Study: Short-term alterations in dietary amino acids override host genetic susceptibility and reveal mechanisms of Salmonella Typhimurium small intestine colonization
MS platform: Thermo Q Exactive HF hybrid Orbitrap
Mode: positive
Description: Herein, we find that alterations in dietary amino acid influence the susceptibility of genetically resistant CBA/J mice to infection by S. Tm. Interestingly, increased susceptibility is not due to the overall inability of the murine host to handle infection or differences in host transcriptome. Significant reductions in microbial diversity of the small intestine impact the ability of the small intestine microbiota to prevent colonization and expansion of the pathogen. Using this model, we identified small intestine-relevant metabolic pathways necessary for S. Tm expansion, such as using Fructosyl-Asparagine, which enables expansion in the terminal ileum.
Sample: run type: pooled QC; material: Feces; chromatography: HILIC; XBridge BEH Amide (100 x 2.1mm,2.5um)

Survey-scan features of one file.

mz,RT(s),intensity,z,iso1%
721.2372,507,8.7e5,1,34
600.3726,507,5.5e5,1,49
899.1309,507,5.1e5,-,-
473.3084,507,5.1e5,1,24
536.2188,507,5.0e5,-,-
136.0491,507,4.2e5,-,-
331.2340,507,2.5e6,1,17
491.1802,507,2.1e6,1,21
374.1656,507,2.1e6,1,17
374.2396,507,1.9e6,-,-
361.2445,507,1.8e6,-,-
246.0974,507,1.5e6,1,10
589.3555,507,6.3e5,-,-
235.0928,507,4.3e5,-,-
405.1616,507,4.3e5,-,-
474.2674,507,4.2e5,1,25
186.0874,507,6.9e5,-,-
357.1392,507,5.5e5,-,-
204.0981,507,3.1e6,1,7
187.0715,507,1.1e6,-,-
560.8637,507,9.2e5,2,79
253.1112,507,9.0e5,-,-
74.0236,508,2.2e6,-,-
287.1350,508,1.1e6,1,16
898.7979,508,4.2e5,-,-
715.4092,508,8.7e5,1,36
428.2869,508,6.8e5,1,25
480.2818,508,6.2e5,-,-
184.1082,508,5.5e5,-,-
348.0703,508,4.3e5,-,-
987.4835,508,2.1e6,2,99
348.1401,508,1.2e6,1,14
379.1203,508,1.2e6,1,22
356.1928,508,9.7e5,1,14
641.3676,508,9.4e5,2,64
735.2528,508,6.9e5,1,30
402.2463,508,5.7e5,1,23
216.0869,508,3.8e5,-,-
363.1875,509,8.9e5,1,26
278.1346,509,6.7e5,-,-
